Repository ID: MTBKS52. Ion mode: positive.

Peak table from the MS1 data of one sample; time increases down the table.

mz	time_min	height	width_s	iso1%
140.962	19.14	5.1e0	4	-
158.968	19.15	6.4e1	4	-
139.973	19.15	1.0e1	4	-
115.956	19.15	4.1e0	5	-
101.054	19.16	3.0e0	3	-
197.909	19.16	2.0e0	5	-
234.872	19.16	2.0e0	5	-
107.951	19.17	2.9e1	6	-
147.954	19.18	4.1e0	6	-
111.036	19.19	6.2e0	5	-
140.991	19.19	5.1e0	7	-
156.975	19.20	5.1e0	7	-
478.733	19.20	3.0e0	5	-
103.947	19.20	2.0e0	5	-
102.090	19.24	9.1e0	6	-
158.971	19.25	5.3e1	3	-
126.941	19.26	4.1e0	5	-
107.953	19.27	2.9e1	10	-
241.894	19.27	8.1e0	5	-
107.067	19.27	4.1e0	3	-
111.967	19.28	4.1e0	7	-
113.964	19.29	4.7e1	8	-
139.967	19.29	1.2e1	5	-
234.969	19.31	3.0e0	6	-
258.893	19.34	1.4e1	5	-
146.951	19.34	1.3e1	4	-
158.971	19.35	5.0e1	4	-
422.803	19.36	2.0e0	4	-
117.941	19.38	3.5e1	3	-
235.878	19.38	7.1e0	5	-
100.947	19.38	4.1e0	5	-
107.957	19.39	1.7e1	3	-
114.074	19.39	5.7e0	4	-
111.971	19.39	4.1e0	3	-
160.979	19.39	3.0e0	3	-
275.893	19.41	4.1e0	6	-
119.051	19.42	3.0e0	5	-
102.127	19.42	4.1e0	4	-
258.881	19.43	1.3e1	4	-
102.084	19.43	5.1e0	3	-
130.971	19.46	3.7e1	11	-
